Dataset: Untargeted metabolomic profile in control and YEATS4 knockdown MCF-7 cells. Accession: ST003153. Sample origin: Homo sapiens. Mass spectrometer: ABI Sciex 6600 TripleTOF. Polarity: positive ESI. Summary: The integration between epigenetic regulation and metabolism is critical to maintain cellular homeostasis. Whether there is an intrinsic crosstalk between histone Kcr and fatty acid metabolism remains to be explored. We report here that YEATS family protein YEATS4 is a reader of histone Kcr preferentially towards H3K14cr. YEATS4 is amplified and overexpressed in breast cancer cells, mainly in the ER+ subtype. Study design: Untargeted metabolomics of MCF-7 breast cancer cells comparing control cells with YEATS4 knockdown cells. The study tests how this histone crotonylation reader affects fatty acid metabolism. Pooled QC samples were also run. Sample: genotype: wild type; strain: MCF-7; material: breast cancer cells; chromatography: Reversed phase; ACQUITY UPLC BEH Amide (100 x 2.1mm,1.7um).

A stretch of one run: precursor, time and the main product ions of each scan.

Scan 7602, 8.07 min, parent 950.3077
m/z (Th);RA
72.082;29
204.101;29
222.099;29
234.839;15
243.027;29
250.288;29
310.264;29
316.124;29
366.157;29
384.165;100
387.162;29
405.087;44
546.224;29
567.163;29
585.190;29
729.212;29
770.256;29
788.255;29
851.284;59
851.465;29
851.666;29
900.471;29
923.935;29
926.799;29
932.331;29
945.478;29
946.234;29
947.267;29

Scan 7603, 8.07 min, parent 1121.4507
m/z (Th);RA
230.066;8
248.805;8
259.815;8
267.207;8
291.945;8
311.129;8
321.224;8
333.708;8
350.312;8
366.143;8
377.984;8
392.840;8
404.723;8
422.936;8
424.787;8
428.352;8
433.170;8
529.938;8
559.758;8
564.740;8
591.777;8
614.177;17
615.173;17
655.663;17
950.263;17
950.389;17
950.519;25
1121.449;100

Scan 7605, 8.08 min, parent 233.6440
m/z (Th);RA
41.040;3
45.036;3
56.052;13
78.035;3
80.054;8
83.040;8
84.047;8
84.919;3
101.064;5
106.030;3
111.047;10
123.060;100
124.044;3
126.098;3
127.083;5
143.087;2
146.843;2
151.870;2
153.834;2
154.095;2
155.077;13
173.085;25
174.885;3
191.127;3
195.152;5
195.836;3
207.891;3
222.179;3

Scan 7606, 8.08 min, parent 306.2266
m/z (Th);RA
41.027;10
58.067;19
60.082;29
70.065;10
73.050;10
76.037;10
78.032;10
84.045;19
86.098;38
89.060;10
92.019;19
100.100;10
101.061;10
112.046;10
113.080;10
123.060;29
125.010;10
125.906;10
128.114;10
130.058;10
131.054;10
136.066;10
136.867;10
152.936;19
177.037;38
184.076;100
186.028;29
306.228;48

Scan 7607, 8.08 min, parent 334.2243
m/z (Th);RA
70.081;9
71.072;9
84.076;9
96.046;9
116.064;9
123.057;9
137.064;9
147.085;27
159.928;9
171.011;9
178.955;18
184.088;18
186.028;9
200.055;9
212.926;9
218.165;8
221.877;9
222.148;8
241.153;9
256.978;18
261.174;9
271.064;9
275.000;9
288.784;9
306.225;100
314.816;9
330.047;9
334.222;9

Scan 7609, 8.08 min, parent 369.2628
m/z (Th);RA
60.085;11
84.079;22
86.103;11
104.110;33
106.114;11
125.002;44
127.006;11
147.077;11
175.123;22
184.076;90
185.088;11
186.089;56
191.088;11
206.998;11
209.765;10
212.158;10
213.012;10
215.056;10
215.248;10
217.126;10
222.923;10
224.066;10
226.025;10
226.158;10
231.013;10
241.168;11
254.122;11
369.267;100

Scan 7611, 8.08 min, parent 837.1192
m/z (Th);RA
86.097;50
97.030;100
138.039;50
184.072;25
195.219;25
202.220;25
211.912;25
227.082;25
240.095;25
247.309;25
258.944;25
276.164;25
282.131;25
285.056;25
294.110;25
364.717;25
372.954;50
379.414;25
386.894;50
387.007;25
387.167;25
452.185;25
459.368;25
484.962;25
497.205;25
502.127;25
502.335;50
837.131;50

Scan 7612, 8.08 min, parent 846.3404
m/z (Th);RA
70.066;4
72.082;4
84.050;4
86.098;8
115.967;4
145.054;8
163.067;12
184.080;4
195.848;4
222.108;4
289.101;4
325.128;100
487.203;20
531.097;4
562.781;4
577.320;4
631.365;8
649.245;12
666.859;4
699.833;4
755.393;4
772.406;8
832.466;8
836.774;12
836.953;16
837.115;12
837.290;8
837.453;12

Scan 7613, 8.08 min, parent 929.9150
m/z (Th);RA
184.082;21
211.029;11
212.117;11
224.142;11
227.091;11
261.840;11
274.187;11
288.702;11
309.940;11
321.943;11
325.130;32
342.172;11
351.215;11
352.164;11
352.430;21
701.350;21
708.384;21
814.058;21
818.334;11
821.924;11
826.512;11
826.694;11
832.150;21
836.611;21
837.111;21
843.470;21
846.187;21
929.908;100

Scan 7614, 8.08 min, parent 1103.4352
m/z (Th);RA
180.092;100
184.080;5
199.833;5
224.948;5
254.997;5
273.039;5
292.113;5
352.319;5
354.200;5
404.938;5
434.833;5
501.580;5
719.318;5
720.072;5
728.298;5
733.389;5
741.013;11
748.791;5
759.637;5
759.978;5
768.213;5
778.049;5
829.719;5
830.387;5
897.407;5
929.899;11
930.169;11
930.538;11

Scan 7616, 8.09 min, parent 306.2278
m/z (Th);RA
58.067;24
60.086;8
63.031;8
74.006;8
76.042;16
84.085;32
85.043;16
86.098;24
92.020;8
112.024;24
125.004;32
127.004;8
128.113;16
130.055;32
131.057;16
139.048;16
140.024;16
145.940;8
148.988;16
157.996;8
158.918;8
160.009;8
165.100;8
184.078;100
185.077;24
186.093;24
243.055;16
306.232;24

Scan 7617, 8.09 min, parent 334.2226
m/z (Th);RA
46.065;4
58.064;2
80.963;2
84.083;4
86.096;4
98.989;2
119.089;2
128.110;4
129.872;2
136.934;4
139.079;2
147.085;18
148.060;2
153.139;2
154.039;2
158.033;2
175.045;4
178.953;2
184.087;2
193.882;2
214.072;2
225.064;2
227.063;2
234.906;4
247.121;2
255.073;2
256.975;7
306.227;100

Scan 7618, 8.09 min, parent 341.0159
m/z (Th);RA
46.067;10
52.993;5
71.076;10
83.012;10
86.098;67
98.988;25
109.032;20
110.076;10
112.054;10
127.042;100
134.075;5
135.091;5
142.040;5
158.943;5
184.082;10
207.010;20
214.965;10
219.930;15
220.922;10
236.931;10
237.931;10
262.951;25
263.952;56
281.970;20
306.227;15
308.284;10
323.035;20
323.212;10

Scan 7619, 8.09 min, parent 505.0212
m/z (Th);RA
70.066;18
136.066;18
137.859;18
148.069;9
153.841;9
165.995;9
170.040;9
176.052;9
179.033;9
184.082;18
190.060;9
191.074;9
197.047;9
198.866;9
206.974;9
219.108;18
229.088;18
235.042;9
243.053;18
247.097;100
258.196;9
263.961;9
272.187;9
279.878;9
280.024;9
407.035;18
428.029;36
438.946;18

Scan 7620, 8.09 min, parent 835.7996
m/z (Th);RA
70.066;27
84.046;18
86.098;100
101.075;18
102.061;18
114.063;18
130.060;18
148.063;18
187.076;27
200.111;18
300.122;18
389.230;18
401.218;18
423.248;18
486.294;18
659.916;27
687.930;18
688.424;18
711.360;18
733.125;18
737.214;18
769.043;18
770.204;18
802.479;18
803.160;18
808.514;18
815.919;18
816.433;18

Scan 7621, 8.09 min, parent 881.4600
m/z (Th);RA
70.064;29
72.083;14
84.045;14
86.099;29
101.072;14
102.056;14
114.059;29
120.083;21
148.065;36
184.080;21
187.076;36
272.134;14
276.129;14
300.125;29
346.051;14
347.170;14
413.211;14
514.286;14
515.278;14
530.012;14
633.368;14
768.481;14
803.837;14
835.968;14
847.421;14
853.249;14
866.213;14
881.455;100

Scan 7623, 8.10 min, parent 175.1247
m/z (Th);RA
60.057;8
70.068;100
71.051;2
72.083;2
116.078;2

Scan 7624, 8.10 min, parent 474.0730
m/z (Th);RA
60.056;4
70.067;100
97.058;2
116.073;3
130.105;3
182.081;8
376.092;4
394.092;8

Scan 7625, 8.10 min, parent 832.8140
m/z (Th);RA
44.052;23
56.050;23
70.070;23
84.047;23
86.099;100
87.056;23
101.071;34
102.056;34
120.085;23
148.067;46
183.154;23
187.078;34
199.124;11
200.109;23
207.117;11
215.161;11
259.102;23
276.122;34
300.127;57
347.178;23
385.228;23
401.224;23
413.220;23
584.279;23
713.363;23
735.067;34
738.413;23
832.822;34

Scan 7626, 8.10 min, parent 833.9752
m/z (Th);RA
60.045;16
69.070;16
70.068;49
72.081;16
84.048;41
86.099;100
88.045;16
101.072;25
102.056;16
114.057;33
120.086;33
130.058;16
148.065;33
159.079;16
171.077;25
183.160;16
187.080;87
200.117;16
215.157;16
231.120;16
259.102;16
276.129;16
300.139;25
301.129;16
314.158;16
324.178;16
330.134;16
366.135;16

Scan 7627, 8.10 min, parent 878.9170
m/z (Th);RA
70.068;89
84.045;25
86.100;88
87.101;25
102.056;62
114.059;37
120.082;37
130.058;25
148.069;25
159.081;50
167.090;25
170.057;25
171.085;37
187.074;100
215.151;37
258.123;25
259.104;37
276.134;50
300.122;62
329.159;25
330.151;25
331.985;25
347.163;25
401.221;62
413.214;25
443.234;25
514.270;37
515.281;25

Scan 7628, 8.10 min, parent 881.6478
m/z (Th);RA
70.064;60
84.047;60
86.096;100
102.055;60
114.057;40
148.067;80
187.080;80
200.107;40
272.131;20
276.143;20
285.169;20
286.122;20
299.186;20
300.134;60
383.215;40
413.226;60
514.267;40
515.278;20
599.766;20
602.560;20
630.630;20
641.796;20
673.356;20
674.250;20
728.718;40
746.485;40
779.409;40
818.446;40

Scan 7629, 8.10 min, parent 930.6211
m/z (Th);RA
70.066;33
84.046;25
86.096;33
102.059;25
114.053;42
130.053;17
141.070;17
148.069;42
159.084;17
171.083;17
187.082;100
200.107;17
215.140;33
254.163;17
259.102;25
272.141;17
276.127;17
300.132;77
301.143;17
347.176;25
348.169;17
383.217;17
401.232;25
413.217;51
514.267;33
722.880;17
747.357;17
779.409;17

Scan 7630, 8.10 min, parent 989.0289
m/z (Th);RA
70.067;40
84.052;40
86.102;60
102.056;60
114.059;80
120.083;40
159.084;40
171.083;40
187.076;100
300.129;100
347.183;40
413.214;100
479.263;40
514.270;100
671.356;40
713.708;40
771.047;20
771.391;20
778.315;20
793.071;20
795.305;20
819.456;40
867.926;40
882.799;40
956.528;100
956.876;60
980.667;40
981.028;40

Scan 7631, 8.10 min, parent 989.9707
m/z (Th);RA
84.043;64
86.063;48
102.058;48
114.060;88
120.085;32
148.069;64
159.083;32
187.078;80
258.117;32
300.132;100
347.176;32
401.224;48
413.231;64
414.229;32
514.286;64
515.265;48
713.359;32
729.876;32
790.418;32
795.456;32
802.391;32
861.203;32
887.323;32
942.726;32
956.846;48
957.198;48
957.528;64
987.845;48

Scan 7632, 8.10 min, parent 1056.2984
m/z (Th);RA
148.063;67
184.076;67
187.080;100
258.126;67
300.132;100
401.232;67
413.231;67
414.226;67
514.261;67
950.163;67
970.882;67
989.029;67
989.856;67
990.042;67
990.201;67
1003.664;67
1008.143;67
1019.761;67
1021.561;67
1025.864;67
1027.350;67
1027.499;67
1029.054;67
1032.903;67
1034.914;67
1036.031;67
1048.417;67
1048.567;67

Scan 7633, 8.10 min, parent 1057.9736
m/z (Th);RA
184.084;40
215.142;40
226.124;20
266.158;20
300.134;60
301.133;20
316.161;20
330.121;20
514.280;40
587.661;20
595.067;20
599.721;20
605.565;20
613.236;20
620.825;20
632.781;20
755.420;40
888.282;40
899.998;40
1003.183;40
1053.976;40
1054.688;40
1055.035;40
1055.318;40
1055.637;40
1056.117;80
1056.249;100
1056.382;60

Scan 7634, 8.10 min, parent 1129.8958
m/z (Th);RA
102.058;4
187.076;4
272.125;4
300.125;4
413.209;4
514.270;9
777.688;4
929.560;4
1005.557;4
1055.692;4
1056.167;4
1056.765;4
1056.980;4
1057.158;4
1057.314;4
1057.437;4
1057.579;4
1057.825;9
1058.100;13
1058.232;4
1058.612;7
1082.587;4
1125.792;4
1126.245;4
1126.881;4
1127.627;4
1128.160;4
1129.898;100

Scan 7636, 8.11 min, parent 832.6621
m/z (Th);RA
84.048;50
86.100;100
102.059;75
114.060;50
120.088;50
148.065;75
171.088;25
173.065;50
187.082;75
200.111;50
207.109;25
215.144;50
228.140;25
238.028;25
241.050;25
258.112;25
259.113;25
300.129;75
348.071;25
356.098;50
374.349;25
388.118;25
396.665;25
413.214;25
473.242;25
514.267;50
516.197;25
741.363;50

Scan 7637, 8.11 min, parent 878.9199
m/z (Th);RA
70.068;58
84.047;46
86.096;98
102.058;58
114.063;35
130.058;23
148.060;46
159.077;35
171.086;23
184.078;23
187.082;46
215.148;46
259.104;23
260.098;23
272.133;35
276.145;23
300.127;100
301.165;23
330.154;23
347.188;23
348.179;23
401.223;23
413.219;86
514.283;35
671.009;23
713.261;23
713.369;23
718.423;23

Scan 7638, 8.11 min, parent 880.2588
m/z (Th);RA
44.049;22
70.069;44
72.081;22
84.048;33
86.095;100
87.056;22
101.071;33
102.058;55
104.056;22
114.062;55
120.084;55
130.052;22
148.068;85
159.079;22
171.085;33
173.055;22
187.074;99
215.142;22
235.119;33
272.136;33
276.129;22
300.134;65
301.140;33
356.175;22
385.214;22
413.217;83
514.267;33
714.026;33

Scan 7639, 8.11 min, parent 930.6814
m/z (Th);RA
70.067;71
86.098;99
102.059;49
114.060;39
120.081;29
148.065;75
159.088;29
171.081;39
187.083;49
189.092;20
215.148;49
235.119;20
259.109;20
272.133;20
276.143;29
300.134;100
301.140;20
326.182;20
330.154;20
347.178;29
356.165;20
401.221;29
402.218;20
413.222;52
414.220;20
496.258;20
514.270;71
516.273;20

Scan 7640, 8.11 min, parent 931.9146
m/z (Th);RA
70.068;22
86.096;56
101.072;22
102.058;56
114.056;33
148.068;33
159.081;22
184.078;22
187.076;100
188.075;22
200.109;22
215.148;33
243.140;22
258.114;22
259.102;22
276.133;22
300.131;99
301.135;22
330.136;22
347.165;33
385.233;22
401.226;33
413.214;56
514.279;44
515.268;22
560.974;22
682.848;22
785.442;22

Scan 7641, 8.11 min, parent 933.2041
m/z (Th);RA
72.086;27
84.048;27
86.100;100
102.056;27
114.057;27
120.083;27
130.056;27
148.065;41
171.079;27
187.080;69
230.093;27
258.119;27
272.129;27
276.124;41
300.131;69
301.133;27
330.143;27
347.165;41
385.231;27
402.215;27
413.217;41
414.237;27
415.225;27
470.238;27
514.273;41
774.367;27
908.131;27
911.073;27

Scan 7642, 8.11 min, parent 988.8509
m/z (Th);RA
84.048;38
86.102;51
141.071;38
148.063;38
170.048;25
171.086;25
186.089;25
187.078;76
218.160;38
228.144;25
244.103;25
245.099;25
259.111;25
300.127;78
301.131;38
319.212;51
357.163;25
375.223;25
413.225;79
470.256;38
471.247;25
514.270;68
694.343;25
709.377;25
956.536;100
956.870;38
962.339;38
969.769;38

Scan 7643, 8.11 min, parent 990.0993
m/z (Th);RA
44.051;27
70.066;41
86.095;100
120.086;41
130.053;27
148.060;27
187.074;93
244.105;41
246.119;27
284.107;27
300.134;68
301.131;27
319.217;41
347.170;27
357.152;27
401.201;27
413.219;54
470.238;54
514.279;41
515.287;27
581.303;41
919.794;41
943.234;41
957.192;86
957.518;95
957.871;54
981.907;41
990.093;54

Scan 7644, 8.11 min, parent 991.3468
m/z (Th);RA
72.086;32
84.050;32
114.059;32
120.086;32
148.063;32
171.086;32
187.078;64
244.099;48
273.141;32
300.129;100
319.219;32
357.176;32
366.320;32
413.214;48
414.220;32
450.259;32
470.241;48
471.253;32
514.270;48
709.374;32
752.864;32
762.551;32
808.433;32
811.132;32
908.368;32
957.858;32
958.245;32
988.909;48

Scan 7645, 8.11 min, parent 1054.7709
m/z (Th);RA
70.064;40
86.096;40
102.055;40
114.056;40
147.114;40
175.130;40
187.082;60
300.134;40
319.209;60
357.149;40
413.237;80
472.245;20
484.299;20
504.138;20
514.270;40
918.477;40
943.230;40
984.512;40
990.155;40
991.230;40
991.527;40
991.668;40
1019.903;40
1028.295;40
1049.663;40
1052.611;40
1052.984;40
1054.768;100

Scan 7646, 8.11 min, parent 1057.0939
m/z (Th);RA
102.055;3
148.075;3
184.082;3
187.080;5
258.114;3
300.134;3
347.180;3
413.222;3
514.286;3
515.261;3
564.187;3
709.362;3
813.944;3
919.482;3
944.288;3
949.226;3
1034.492;3
1042.331;3
1048.739;3
1052.478;3
1053.454;5
1053.568;5
1053.787;3
1054.376;3
1054.709;5
1055.051;3
1055.325;3
1057.097;100

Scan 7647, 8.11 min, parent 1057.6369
m/z (Th);RA
229.094;33
241.851;33
243.118;33
259.090;33
261.189;33
267.795;33
300.136;67
319.209;67
421.194;33
422.161;33
514.267;100
514.420;33
515.249;33
631.268;33
705.863;67
769.143;67
877.519;33
925.441;67
1006.050;67
1038.772;67
1053.906;67
1054.171;67
1054.568;67
1055.097;67
1055.330;67
1055.700;67
1055.896;67
1056.038;67

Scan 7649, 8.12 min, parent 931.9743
m/z (Th);RA
70.068;40
84.046;40
86.100;60
102.061;40
114.059;60
120.084;40
148.065;40
171.083;40
187.078;80
201.140;20
211.809;20
215.152;40
221.942;20
223.068;20
228.136;20
243.116;20
258.107;20
259.099;20
268.218;20
276.131;40
300.131;100
413.219;60
414.229;40
458.819;20
514.289;40
621.182;40
727.318;40
741.045;40

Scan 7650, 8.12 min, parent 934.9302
m/z (Th);RA
56.050;22
72.082;100
84.047;22
86.098;79
101.073;22
104.055;37
114.059;22
120.083;37
121.086;22
136.080;22
148.060;22
186.089;15
187.076;15
214.129;22
226.090;15
229.096;15
244.101;37
245.103;22
270.081;15
300.136;15
301.135;15
302.124;15
357.157;43
413.225;22
470.247;30
581.320;22
709.359;37
810.444;22

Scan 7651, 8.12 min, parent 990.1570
m/z (Th);RA
70.068;44
72.088;44
86.098;97
88.042;33
102.058;44
104.054;44
114.059;71
120.083;66
187.076;44
230.095;33
244.107;44
245.112;33
246.116;33
300.129;70
301.133;33
319.212;55
357.152;100
358.170;33
450.259;33
470.247;55
514.267;33
571.300;33
581.300;33
709.344;44
918.907;33
924.484;33
957.188;55
957.544;33

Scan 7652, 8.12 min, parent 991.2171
m/z (Th);RA
56.049;37
72.082;87
86.096;88
104.055;37
114.060;50
120.086;37
170.141;25
187.082;25
229.090;25
244.107;62
245.103;25
262.103;25
300.141;37
319.212;62
357.160;100
362.144;25
375.152;25
409.369;25
413.214;50
450.262;25
470.241;62
471.229;37
536.212;25
571.297;37
581.313;25
709.374;50
982.511;37
989.165;37

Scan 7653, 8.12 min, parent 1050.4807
m/z (Th);RA
72.082;100
86.100;42
136.079;25
184.082;17
218.160;25
229.103;17
244.092;25
293.136;17
302.112;17
319.207;63
357.160;25
376.424;17
450.250;25
470.238;25
571.297;17
572.301;17
581.320;17
709.396;25
808.449;17
809.436;17
828.782;17
876.895;17
955.528;17
956.488;17
965.838;17
994.724;25
1023.060;34
1042.163;25

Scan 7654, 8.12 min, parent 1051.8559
m/z (Th);RA
72.084;21
86.099;47
104.052;34
147.122;28
159.084;21
229.094;14
244.101;28
246.121;14
262.060;14
319.209;100
357.155;21
450.268;21
470.238;34
471.241;21
572.308;14
682.327;21
709.366;28
710.377;21
956.514;21
972.326;21
1007.562;14
1008.936;14
1009.508;14
1038.156;21
1047.847;21
1049.303;21
1049.544;21
1051.868;27

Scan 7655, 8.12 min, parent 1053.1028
m/z (Th);RA
72.083;60
120.084;60
147.116;80
184.078;60
218.154;40
229.090;40
244.099;60
300.129;40
319.209;80
357.157;60
450.256;60
470.247;80
471.250;40
689.342;40
702.336;40
709.385;40
808.445;80
956.531;40
957.562;40
966.004;40
972.107;40
972.317;40
972.515;40
972.716;40
1049.904;60
1050.924;80
1051.043;100
1051.225;60

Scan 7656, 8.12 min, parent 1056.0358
m/z (Th);RA
104.055;67
187.083;67
300.139;100
357.149;67
413.217;67
709.366;67
972.120;67
973.374;67
1010.044;67
1017.848;67
1022.539;67
1034.881;67
1047.656;67
1048.329;67
1050.724;67
1051.781;67
1052.168;67
1052.310;67
1052.419;67
1052.802;67
1052.980;67
1053.149;67
1053.258;67
1053.413;100
1053.555;67
1053.915;67
1054.047;67
1054.253;67

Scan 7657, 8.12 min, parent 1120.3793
m/z (Th);RA
218.158;50
244.099;75
319.222;75
320.222;75
357.155;50
450.256;100
470.253;50
471.235;75
473.177;50
571.280;50
745.835;50
796.890;50
808.461;50
994.715;50
1003.021;50
1005.854;50
1006.032;50
1006.206;75
1012.225;50
1019.521;50
1020.204;50
1022.544;75
1049.913;50
1054.969;75
1055.905;75
1056.188;100
1060.578;75
1060.971;75

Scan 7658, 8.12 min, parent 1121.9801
m/z (Th);RA
104.056;4
218.156;2
244.101;2
319.204;5
357.160;5
358.149;2
450.265;2
458.193;2
808.457;2
825.448;2
955.510;2
957.505;2
965.332;2
1006.175;2
1019.710;2
1019.876;2
1020.051;2
1038.166;4
1113.381;4
1118.329;4
1118.475;4
1119.072;4
1119.246;4
1119.518;4
1119.655;4
1120.106;4
1120.308;4
1121.974;100

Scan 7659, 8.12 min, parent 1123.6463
m/z (Th);RA
72.082;15
86.102;15
104.056;22
187.074;15
244.101;15
319.212;15
357.141;15
359.147;15
470.238;15
709.377;15
808.445;22
972.322;15
972.536;15
991.527;15
995.132;15
1012.336;15
1025.876;15
1026.538;15
1033.141;15
1039.529;15
1048.206;15
1049.458;15
1119.913;22
1120.407;22
1120.657;22
1121.781;71
1121.974;100
1122.125;30
